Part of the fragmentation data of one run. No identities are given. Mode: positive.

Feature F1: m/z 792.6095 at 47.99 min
BIG PEAKS (> 50 %): 184.0737
MID-SIZE PEAKS (10–50 %): 146.9814, 587.5424, 609.5196, 733.5148, 734.5170
SMALL PEAKS (≤ 10 %): 164.0067, 498.8910, 735.5176, 790.5353

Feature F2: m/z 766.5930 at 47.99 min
BIG PEAKS (> 50 %): 184.0745
MID-SIZE PEAKS (10–50 %): 164.0081, 226.9482, 707.5010, 708.5049
SMALL PEAKS (≤ 10 %): 102.1290, 108.0784, 146.9809, 362.9243, 430.9093

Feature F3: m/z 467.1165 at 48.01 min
BIG PEAKS (> 50 %): 226.9461
MID-SIZE PEAKS (10–50 %): 142.9347, 158.9610, 197.9783, 244.2673, 260.0345, 265.9573, 287.0044, 295.3156, 343.0147

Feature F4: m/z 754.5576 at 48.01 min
BIG PEAKS (> 50 %): 146.9815, 571.4704, 685.4346, 695.4601
MID-SIZE PEAKS (10–50 %): 184.0745, 361.2766, 549.4835, 572.4729, 686.4390, 696.4612

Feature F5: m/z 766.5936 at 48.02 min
BIG PEAKS (> 50 %): 184.0735
MID-SIZE PEAKS (10–50 %): 146.9818, 164.0082, 226.9525, 707.4984, 708.4977
SMALL PEAKS (≤ 10 %): 108.0820, 362.9261, 430.9148, 561.5198

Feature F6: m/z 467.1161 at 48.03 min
BIG PEAKS (> 50 %): 134.9998, 184.0685, 347.2065, 399.1780, 464.2968
MID-SIZE PEAKS (10–50 %): 129.9871, 226.9550, 361.0145, 427.2957

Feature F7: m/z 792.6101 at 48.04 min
BIG PEAKS (> 50 %): 184.0735, 733.5126
MID-SIZE PEAKS (10–50 %): 146.9812, 185.0768, 226.9480, 571.4686, 587.5380, 609.5209, 728.5125, 734.5189

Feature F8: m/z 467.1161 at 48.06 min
BIG PEAKS (> 50 %): 399.1784
MID-SIZE PEAKS (10–50 %): 129.9863, 158.9618, 160.9640, 193.0857, 196.0001, 226.9541, 286.9979, 397.1904, 400.1737

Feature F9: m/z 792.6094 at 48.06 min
BIG PEAKS (> 50 %): 184.0744, 733.5163
MID-SIZE PEAKS (10–50 %): 146.9809, 164.0081, 226.9539, 728.5068, 734.5189, 735.5232
SMALL PEAKS (≤ 10 %): 587.5414, 732.4937

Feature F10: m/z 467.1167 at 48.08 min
BIG PEAKS (> 50 %): 158.9621, 189.1690, 226.9558, 355.1608, 399.1776, 452.1681, 465.3702
MID-SIZE PEAKS (10–50 %): 129.9898

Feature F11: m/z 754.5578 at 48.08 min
BIG PEAKS (> 50 %): 146.9815, 571.4660, 685.4352, 695.4611
MID-SIZE PEAKS (10–50 %): 184.0731, 361.2749, 572.4747, 686.4384, 687.4399, 696.4702

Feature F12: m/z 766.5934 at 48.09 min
BIG PEAKS (> 50 %): 184.0735
MID-SIZE PEAKS (10–50 %): 146.9824, 164.0082, 226.9500, 707.5016, 708.5012, 709.4982
SMALL PEAKS (≤ 10 %): 120.9654, 430.9197, 627.5348

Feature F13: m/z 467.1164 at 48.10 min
BIG PEAKS (> 50 %): 129.9868, 158.9747, 159.9664, 184.0766, 226.9459, 244.2578, 324.2635, 399.1838
MID-SIZE PEAKS (10–50 %): 324.7220, 463.4359

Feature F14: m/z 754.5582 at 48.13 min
BIG PEAKS (> 50 %): 146.9822, 571.4688, 685.4355, 695.4637
MID-SIZE PEAKS (10–50 %): 184.0727, 226.9512, 572.4766, 686.4393, 696.4740, 697.4671

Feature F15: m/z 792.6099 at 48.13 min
BIG PEAKS (> 50 %): 184.0727
MID-SIZE PEAKS (10–50 %): 146.9814, 587.5288, 609.5206, 610.5349, 695.4719, 733.5150, 734.5181, 735.5230, 790.5304

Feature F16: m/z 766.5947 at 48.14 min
BIG PEAKS (> 50 %): 184.0734
MID-SIZE PEAKS (10–50 %): 146.9829, 164.0080, 226.9514, 707.5008, 708.5032
SMALL PEAKS (≤ 10 %): 108.0800, 120.9656, 185.0755, 561.5195

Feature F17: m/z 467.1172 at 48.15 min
BIG PEAKS (> 50 %): 226.9495, 259.1277, 397.2016, 399.1683, 426.2792, 465.0251

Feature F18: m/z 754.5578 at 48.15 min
BIG PEAKS (> 50 %): 146.9825, 184.0726, 571.4684, 685.4343
MID-SIZE PEAKS (10–50 %): 549.4868, 572.4734, 686.4399, 695.4643, 696.4639, 697.4694

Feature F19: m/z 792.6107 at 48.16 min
BIG PEAKS (> 50 %): 184.0723, 733.5113
MID-SIZE PEAKS (10–50 %): 146.9832, 164.0099, 185.0790, 226.9502, 734.5176, 735.5247, 754.5443, 790.5333

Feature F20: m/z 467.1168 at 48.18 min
BIG PEAKS (> 50 %): 244.2635, 399.1673
MID-SIZE PEAKS (10–50 %): 158.0663, 158.9596, 159.9641, 226.9497, 253.0736, 265.9604, 294.9775, 397.1823

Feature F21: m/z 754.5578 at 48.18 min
BIG PEAKS (> 50 %): 146.9822, 571.4695, 685.4379, 695.4666
MID-SIZE PEAKS (10–50 %): 184.0747, 549.4907, 572.4705, 686.4399, 696.4631, 697.4698

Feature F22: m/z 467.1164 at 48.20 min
BIG PEAKS (> 50 %): 129.9890, 158.9625, 244.2671, 271.1767, 399.1855, 427.2780

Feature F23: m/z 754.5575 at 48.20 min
BIG PEAKS (> 50 %): 146.9813, 184.0747, 685.4339, 695.4669
MID-SIZE PEAKS (10–50 %): 549.4840, 571.4697, 572.4785, 686.4387, 696.4660
SMALL PEAKS (≤ 10 %): 362.2798

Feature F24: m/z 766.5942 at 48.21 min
BIG PEAKS (> 50 %): 184.0734
MID-SIZE PEAKS (10–50 %): 164.0083, 561.5267, 707.4994, 708.5012
SMALL PEAKS (≤ 10 %): 146.9820, 185.0783, 226.9521, 362.9244, 583.5091

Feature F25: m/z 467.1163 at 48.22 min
BIG PEAKS (> 50 %): 129.9885, 158.9649, 226.9555, 241.1238, 244.2628, 267.2784, 347.2550, 402.2582, 448.4979, 453.0100

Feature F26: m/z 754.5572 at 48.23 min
BIG PEAKS (> 50 %): 146.9821, 685.4345
MID-SIZE PEAKS (10–50 %): 184.0735, 185.0828, 549.4863, 571.4667, 572.4711, 686.4425, 695.4622, 696.4695

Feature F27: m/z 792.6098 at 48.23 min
BIG PEAKS (> 50 %): 184.0737, 733.5150
MID-SIZE PEAKS (10–50 %): 129.1050, 146.9834, 226.9552, 587.5573, 609.5133, 729.5022, 734.5206, 755.5225

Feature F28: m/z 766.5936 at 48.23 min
BIG PEAKS (> 50 %): 184.0735
MID-SIZE PEAKS (10–50 %): 146.9806, 164.0076, 226.9505, 362.9276, 707.4965, 708.5009
SMALL PEAKS (≤ 10 %): 185.0753, 430.9114, 561.5248

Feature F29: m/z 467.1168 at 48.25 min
BIG PEAKS (> 50 %): 158.9662, 197.9700, 399.1862, 465.4159
MID-SIZE PEAKS (10–50 %): 125.0985, 294.3257, 400.1881, 427.2815, 429.4545, 465.0300

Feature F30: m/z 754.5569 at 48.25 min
BIG PEAKS (> 50 %): 146.9816, 184.0736, 571.4701, 685.4340, 695.4641
MID-SIZE PEAKS (10–50 %): 164.0080, 549.4824, 572.4720, 686.4373, 696.4704

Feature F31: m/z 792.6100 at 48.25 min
BIG PEAKS (> 50 %): 184.0730, 733.5156
MID-SIZE PEAKS (10–50 %): 146.9810, 164.0086, 226.9488, 587.5449, 728.5239, 734.5208, 735.5259, 790.5264

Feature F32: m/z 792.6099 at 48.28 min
BIG PEAKS (> 50 %): 146.9821, 184.0745, 733.5154
MID-SIZE PEAKS (10–50 %): 185.0780, 587.5403, 588.5458, 609.5291, 734.5214, 735.5306, 736.5276

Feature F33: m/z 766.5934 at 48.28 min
BIG PEAKS (> 50 %): 184.0738
MID-SIZE PEAKS (10–50 %): 146.9815, 164.0087, 226.9518, 430.9142, 561.5236, 707.5026, 708.4990
SMALL PEAKS (≤ 10 %): 185.0804, 627.5411

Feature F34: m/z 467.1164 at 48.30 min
BIG PEAKS (> 50 %): 399.1789
MID-SIZE PEAKS (10–50 %): 90.9779, 129.9906, 158.9627, 171.0994, 184.9894, 288.1539, 396.3384, 419.7248, 452.0622

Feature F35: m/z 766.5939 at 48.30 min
BIG PEAKS (> 50 %): 184.0739
MID-SIZE PEAKS (10–50 %): 146.9823, 164.0078, 226.9522, 362.9228, 707.4983, 708.5048
SMALL PEAKS (≤ 10 %): 102.1279, 561.5172, 583.5100

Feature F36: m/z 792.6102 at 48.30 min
BIG PEAKS (> 50 %): 184.0732, 733.5132
MID-SIZE PEAKS (10–50 %): 146.9827, 164.0086, 226.9536, 587.5426, 609.5249, 734.5223, 735.4965, 790.5563

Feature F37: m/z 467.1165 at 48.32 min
BIG PEAKS (> 50 %): 158.9643, 171.0110, 237.9850, 459.2002

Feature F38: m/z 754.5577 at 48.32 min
BIG PEAKS (> 50 %): 146.9820
MID-SIZE PEAKS (10–50 %): 184.0742, 361.2738, 549.4863, 571.4703, 572.4723, 685.4316, 686.4355, 695.4647, 696.4666

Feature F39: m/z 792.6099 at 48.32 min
BIG PEAKS (> 50 %): 184.0726, 733.5100
MID-SIZE PEAKS (10–50 %): 146.9835, 185.0748, 587.5441, 695.4552, 728.5121, 734.5239, 790.5320
SMALL PEAKS (≤ 10 %): 226.9523

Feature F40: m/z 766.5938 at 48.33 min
BIG PEAKS (> 50 %): 184.0733
MID-SIZE PEAKS (10–50 %): 146.9819, 164.0084, 226.9507, 707.5021, 708.5060
SMALL PEAKS (≤ 10 %): 185.0771, 362.9280, 561.5239, 562.5229

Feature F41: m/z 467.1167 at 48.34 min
BIG PEAKS (> 50 %): 129.9842, 158.9595, 226.9553, 399.1765, 401.1866

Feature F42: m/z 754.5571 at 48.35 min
BIG PEAKS (> 50 %): 146.9826, 184.0741, 571.4703, 685.4370, 695.4625
MID-SIZE PEAKS (10–50 %): 361.2734, 549.4902, 572.4745, 686.4364, 696.4656

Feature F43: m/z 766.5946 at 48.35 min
BIG PEAKS (> 50 %): 184.0738
MID-SIZE PEAKS (10–50 %): 146.9835, 164.0095, 185.0766, 226.9511, 362.9291, 707.4999, 708.4956
SMALL PEAKS (≤ 10 %): 561.5234, 583.5089

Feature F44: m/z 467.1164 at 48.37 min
BIG PEAKS (> 50 %): 399.1740
MID-SIZE PEAKS (10–50 %): 129.9852, 226.2549, 251.1228, 265.9599, 270.2346

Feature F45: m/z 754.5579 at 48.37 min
BIG PEAKS (> 50 %): 146.9819, 184.0733
MID-SIZE PEAKS (10–50 %): 362.2727, 549.4911, 571.4681, 572.4720, 685.4344, 686.4366, 695.4631, 696.4644

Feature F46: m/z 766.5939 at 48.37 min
BIG PEAKS (> 50 %): 184.0740
MID-SIZE PEAKS (10–50 %): 146.9811, 164.0083, 226.9507, 362.9255, 707.4958, 708.5068
SMALL PEAKS (≤ 10 %): 185.0781, 561.5231, 725.5079

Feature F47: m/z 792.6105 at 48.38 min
BIG PEAKS (> 50 %): 184.0738, 733.5118, 734.5212
MID-SIZE PEAKS (10–50 %): 146.9819, 185.0799, 226.9500, 587.5375, 610.5182, 728.5253
SMALL PEAKS (≤ 10 %): 609.5266

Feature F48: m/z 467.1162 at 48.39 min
BIG PEAKS (> 50 %): 158.9635, 197.9811, 226.9560, 227.9745, 229.0204, 464.4469, 465.1884
MID-SIZE PEAKS (10–50 %): 129.9860

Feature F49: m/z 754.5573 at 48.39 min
BIG PEAKS (> 50 %): 146.9814, 184.0735, 571.4708, 695.4633
MID-SIZE PEAKS (10–50 %): 549.4895, 572.4752, 685.4343, 686.4393, 696.4680, 697.4714

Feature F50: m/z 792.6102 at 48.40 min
BIG PEAKS (> 50 %): 184.0735, 733.5142
MID-SIZE PEAKS (10–50 %): 146.9815, 185.0769, 226.9540, 609.5264, 728.5224, 734.5123, 735.5167, 755.5196

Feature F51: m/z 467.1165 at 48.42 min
BIG PEAKS (> 50 %): 226.2547, 244.2711, 329.2519, 399.1803, 401.1860, 465.3745
MID-SIZE PEAKS (10–50 %): 226.9479

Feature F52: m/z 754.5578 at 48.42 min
BIG PEAKS (> 50 %): 146.9821, 695.4661
MID-SIZE PEAKS (10–50 %): 184.0731, 361.2740, 549.4839, 571.4688, 685.4354, 686.4398, 696.4649
SMALL PEAKS (≤ 10 %): 226.9492

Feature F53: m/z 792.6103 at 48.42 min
BIG PEAKS (> 50 %): 184.0732, 733.5156
MID-SIZE PEAKS (10–50 %): 146.9831, 226.9493, 587.5397, 588.5345, 609.5250, 728.5081, 734.5192, 735.5109

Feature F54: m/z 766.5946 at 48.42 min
BIG PEAKS (> 50 %): 184.0732
MID-SIZE PEAKS (10–50 %): 146.9809, 164.0082, 226.9512, 707.5004, 708.4999
SMALL PEAKS (≤ 10 %): 108.0832, 362.9280, 561.5208, 709.4985

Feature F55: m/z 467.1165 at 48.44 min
BIG PEAKS (> 50 %): 158.9662, 228.1994, 265.9664, 399.1802, 400.1190, 409.2294, 419.2765, 464.3734

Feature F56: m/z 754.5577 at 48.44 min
BIG PEAKS (> 50 %): 146.9814, 184.0729, 695.4593
MID-SIZE PEAKS (10–50 %): 571.4677, 572.4709, 685.4342, 686.4343, 696.4612
SMALL PEAKS (≤ 10 %): 361.2712, 549.4898

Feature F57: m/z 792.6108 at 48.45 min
BIG PEAKS (> 50 %): 184.0725, 733.5153
MID-SIZE PEAKS (10–50 %): 146.9811, 587.5360, 609.5157, 734.5172, 735.5192
SMALL PEAKS (≤ 10 %): 164.0072, 226.9531, 728.5304

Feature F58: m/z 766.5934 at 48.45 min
BIG PEAKS (> 50 %): 184.0734
MID-SIZE PEAKS (10–50 %): 146.9807, 164.0084, 226.9500, 707.4990, 708.5013
SMALL PEAKS (≤ 10 %): 120.9620, 185.0745, 362.9269, 561.5181

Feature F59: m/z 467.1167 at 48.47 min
BIG PEAKS (> 50 %): 129.9860, 226.9530, 271.1892, 399.1852
MID-SIZE PEAKS (10–50 %): 142.9393, 460.4061, 465.3540

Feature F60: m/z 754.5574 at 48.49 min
BIG PEAKS (> 50 %): 146.9823, 571.4673, 695.4584
MID-SIZE PEAKS (10–50 %): 184.0733, 361.2704, 362.2795, 572.4726, 685.4322, 686.4349, 696.4712

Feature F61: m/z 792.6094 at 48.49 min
BIG PEAKS (> 50 %): 184.0730, 733.5107, 734.5134
MID-SIZE PEAKS (10–50 %): 146.9826, 226.9494, 430.9129, 588.5463, 609.5204, 735.5126, 790.5386

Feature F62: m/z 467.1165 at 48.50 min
BIG PEAKS (> 50 %): 129.9860, 158.9641, 226.2545, 265.9503
MID-SIZE PEAKS (10–50 %): 226.9456, 399.1684

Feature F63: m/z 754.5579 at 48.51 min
BIG PEAKS (> 50 %): 146.9823
MID-SIZE PEAKS (10–50 %): 184.0734, 549.4899, 571.4702, 572.4731, 685.4338, 695.4633, 696.4611
SMALL PEAKS (≤ 10 %): 686.4384, 697.4659

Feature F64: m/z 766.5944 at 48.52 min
BIG PEAKS (> 50 %): 184.0735
MID-SIZE PEAKS (10–50 %): 146.9807, 164.0094, 226.9520, 707.4967, 708.5040
SMALL PEAKS (≤ 10 %): 185.0769, 362.9285, 561.5208, 583.5034

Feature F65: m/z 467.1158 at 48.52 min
BIG PEAKS (> 50 %): 129.9868, 147.9988, 158.9622, 181.0279, 244.2634, 271.1962, 314.2079, 396.3585, 399.1828, 452.1174

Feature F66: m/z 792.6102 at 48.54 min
BIG PEAKS (> 50 %): 184.0737, 733.5123
MID-SIZE PEAKS (10–50 %): 146.9831, 571.4702, 587.5454, 609.5217, 729.5215, 734.5261, 735.5200, 754.5388

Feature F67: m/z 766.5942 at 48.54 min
BIG PEAKS (> 50 %): 184.0738
MID-SIZE PEAKS (10–50 %): 146.9817, 164.0083, 226.9518, 707.4996, 708.5031
SMALL PEAKS (≤ 10 %): 362.9265, 430.9099, 561.5247, 583.5142

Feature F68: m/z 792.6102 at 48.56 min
BIG PEAKS (> 50 %): 184.0730, 733.5098
MID-SIZE PEAKS (10–50 %): 146.9810, 185.0769, 226.9511, 609.5181, 734.5169
SMALL PEAKS (≤ 10 %): 362.9316, 588.5408, 610.5250

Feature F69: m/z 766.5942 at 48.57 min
BIG PEAKS (> 50 %): 184.0732
MID-SIZE PEAKS (10–50 %): 164.0078, 226.9529, 362.9260, 707.5001, 708.5060
SMALL PEAKS (≤ 10 %): 146.9819, 158.9648, 393.2950, 561.5180

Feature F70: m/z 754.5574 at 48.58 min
BIG PEAKS (> 50 %): 146.9818
MID-SIZE PEAKS (10–50 %): 184.0732, 361.2747, 549.4871, 571.4705, 572.4706, 685.4359, 686.4363, 695.4623, 696.4622

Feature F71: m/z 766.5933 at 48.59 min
BIG PEAKS (> 50 %): 184.0734
MID-SIZE PEAKS (10–50 %): 164.0082, 226.9531, 707.4954, 708.5042
SMALL PEAKS (≤ 10 %): 146.9823, 362.9267, 430.9112, 561.5281, 709.5139

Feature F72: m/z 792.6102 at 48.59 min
BIG PEAKS (> 50 %): 184.0729, 733.5114
MID-SIZE PEAKS (10–50 %): 146.9811, 158.9648, 185.0772, 587.5324, 609.5153, 734.5201, 735.5082, 754.5283

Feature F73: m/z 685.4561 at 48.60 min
BIG PEAKS (> 50 %): 146.9919, 158.9651, 242.9205, 254.9396, 327.1844, 330.9531, 651.8583, 675.4374, 680.7958, 683.4380

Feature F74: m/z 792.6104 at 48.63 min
BIG PEAKS (> 50 %): 184.0727, 733.5159
MID-SIZE PEAKS (10–50 %): 146.9818, 164.0062, 226.9509, 587.5412, 609.5210, 734.5199, 790.5354
SMALL PEAKS (≤ 10 %): 790.5752

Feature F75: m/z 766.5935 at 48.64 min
BIG PEAKS (> 50 %): 184.0733
MID-SIZE PEAKS (10–50 %): 146.9821, 164.0090, 226.9516, 362.9265, 707.4973, 708.5039
SMALL PEAKS (≤ 10 %): 430.9161, 561.5186, 583.5070

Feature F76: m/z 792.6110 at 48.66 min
BIG PEAKS (> 50 %): 184.0749, 733.5135
MID-SIZE PEAKS (10–50 %): 146.9817, 226.9536, 587.5390, 728.5163, 734.5182, 790.5377
SMALL PEAKS (≤ 10 %): 588.5430, 609.5252

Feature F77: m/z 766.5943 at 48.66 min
BIG PEAKS (> 50 %): 184.0731
MID-SIZE PEAKS (10–50 %): 164.0078, 226.9506, 707.4971, 708.4993
SMALL PEAKS (≤ 10 %): 146.9818, 185.0775, 362.9280, 430.9131, 561.5228

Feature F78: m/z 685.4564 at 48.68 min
BIG PEAKS (> 50 %): 158.9640, 226.9516
MID-SIZE PEAKS (10–50 %): 266.9790, 289.2177, 413.2289, 437.2260, 618.5101, 664.0048, 669.5389, 682.9913

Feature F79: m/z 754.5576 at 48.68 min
BIG PEAKS (> 50 %): 146.9812, 571.4687, 695.4594
MID-SIZE PEAKS (10–50 %): 184.0727, 549.4862, 572.4735, 685.4301, 694.5245, 696.4600, 697.4769

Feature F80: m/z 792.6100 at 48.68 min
BIG PEAKS (> 50 %): 184.0736, 733.5139
MID-SIZE PEAKS (10–50 %): 146.9833, 587.5441, 609.5154, 728.5182, 734.5137, 735.5229, 754.5454, 790.5645

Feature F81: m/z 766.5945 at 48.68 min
BIG PEAKS (> 50 %): 184.0730
MID-SIZE PEAKS (10–50 %): 146.9814, 164.0076, 226.9534, 362.9264, 707.5002, 708.5026
SMALL PEAKS (≤ 10 %): 185.0764, 561.5206, 583.4997

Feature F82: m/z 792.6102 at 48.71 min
BIG PEAKS (> 50 %): 184.0740, 733.5132
MID-SIZE PEAKS (10–50 %): 146.9834, 587.5405, 734.5177, 735.5172
SMALL PEAKS (≤ 10 %): 164.0067, 609.5218, 731.5126, 790.5283

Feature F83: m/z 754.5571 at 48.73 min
BIG PEAKS (> 50 %): 146.9822, 184.0736, 571.4699
MID-SIZE PEAKS (10–50 %): 549.4851, 572.4669, 685.4372, 686.4345, 695.4594, 696.4667, 697.4734

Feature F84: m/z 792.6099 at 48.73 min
BIG PEAKS (> 50 %): 184.0742, 733.5145
MID-SIZE PEAKS (10–50 %): 146.9812, 226.9525, 587.5374, 588.5419, 610.5264, 728.5187, 734.5162, 735.5226

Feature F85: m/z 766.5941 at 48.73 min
BIG PEAKS (> 50 %): 184.0739
MID-SIZE PEAKS (10–50 %): 146.9823, 164.0077, 226.9523, 583.5038, 707.4958, 708.5060
SMALL PEAKS (≤ 10 %): 185.0751, 362.9265, 561.5253

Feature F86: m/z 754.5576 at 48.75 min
BIG PEAKS (> 50 %): 146.9812, 184.0734, 695.4607
MID-SIZE PEAKS (10–50 %): 549.4867, 571.4687, 572.4683, 685.4335, 686.4398, 696.4632, 697.4781

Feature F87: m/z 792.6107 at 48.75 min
BIG PEAKS (> 50 %): 184.0734, 733.5134, 734.5154
MID-SIZE PEAKS (10–50 %): 146.9816, 185.0746, 226.9550, 362.9207, 587.5465, 735.5165, 790.5475

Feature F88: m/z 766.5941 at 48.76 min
BIG PEAKS (> 50 %): 184.0735
MID-SIZE PEAKS (10–50 %): 146.9831, 164.0083, 226.9516, 362.9263, 707.4997, 708.5009
SMALL PEAKS (≤ 10 %): 430.9159, 561.5247, 583.5058

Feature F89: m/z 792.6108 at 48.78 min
BIG PEAKS (> 50 %): 184.0734, 733.5152, 734.5178
MID-SIZE PEAKS (10–50 %): 146.9811, 226.9527, 430.9144, 587.5358, 588.5406, 609.5200, 728.5236

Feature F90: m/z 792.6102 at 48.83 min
BIG PEAKS (> 50 %): 146.9812, 184.0735, 733.5142, 734.5217
MID-SIZE PEAKS (10–50 %): 185.0768, 226.9497, 587.5425, 609.5185, 735.5195, 790.5429

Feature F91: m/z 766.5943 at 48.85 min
BIG PEAKS (> 50 %): 184.0736
MID-SIZE PEAKS (10–50 %): 146.9819, 164.0077, 226.9524, 707.4978, 708.4992
SMALL PEAKS (≤ 10 %): 362.9242, 430.9134, 583.5084, 709.5081

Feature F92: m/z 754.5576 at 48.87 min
BIG PEAKS (> 50 %): 146.9820, 571.4699, 695.4610
MID-SIZE PEAKS (10–50 %): 184.0735, 226.9542, 549.4858, 572.4699, 696.4648
SMALL PEAKS (≤ 10 %): 361.2705, 685.4338

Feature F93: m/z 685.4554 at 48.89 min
BIG PEAKS (> 50 %): 90.9772, 164.9969, 221.0754, 226.9464, 227.9536, 270.9900, 336.1893, 430.9059, 682.9196, 683.5172

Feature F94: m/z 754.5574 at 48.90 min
BIG PEAKS (> 50 %): 146.9810, 184.0730, 571.4708, 695.4628
MID-SIZE PEAKS (10–50 %): 361.2702, 549.4888, 572.4737, 685.4350, 696.4622
SMALL PEAKS (≤ 10 %): 226.9481

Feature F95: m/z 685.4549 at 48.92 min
BIG PEAKS (> 50 %): 215.1389, 226.9565, 553.4367
MID-SIZE PEAKS (10–50 %): 158.9575, 184.0769, 216.9272, 225.0485, 265.9574, 273.1053, 617.4719

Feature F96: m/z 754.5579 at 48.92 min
BIG PEAKS (> 50 %): 146.9818, 184.0745, 695.4641
MID-SIZE PEAKS (10–50 %): 361.2747, 549.4865, 571.4700, 572.4699, 696.4655, 697.4706
SMALL PEAKS (≤ 10 %): 389.2912

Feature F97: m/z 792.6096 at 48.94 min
BIG PEAKS (> 50 %): 146.9810, 184.0721, 733.5146, 734.5188
MID-SIZE PEAKS (10–50 %): 185.0751, 226.9516, 587.5403, 609.5242, 735.5203, 766.5649

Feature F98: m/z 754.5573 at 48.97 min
BIG PEAKS (> 50 %): 146.9817, 184.0736, 571.4714, 695.4648
MID-SIZE PEAKS (10–50 %): 498.2915, 549.4880, 572.4707, 696.4642
SMALL PEAKS (≤ 10 %): 364.2566, 694.5146

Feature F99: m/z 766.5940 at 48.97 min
BIG PEAKS (> 50 %): 184.0737
MID-SIZE PEAKS (10–50 %): 146.9813, 164.0076, 226.9514, 707.5007, 708.5019
SMALL PEAKS (≤ 10 %): 158.9636, 362.9301, 561.5223, 725.5147

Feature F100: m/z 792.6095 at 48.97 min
BIG PEAKS (> 50 %): 146.9821, 184.0733, 733.5109, 734.5150
MID-SIZE PEAKS (10–50 %): 226.9534, 587.5387, 588.5425, 609.5219, 728.5134, 735.5234

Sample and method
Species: Homo sapiens
MS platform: maXis
Material: sputum
Method: maXis instrument, HPLC
Clinical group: cystic fibrosis
Title: CF sputum HPLC CF v non-CF maxis
Accession: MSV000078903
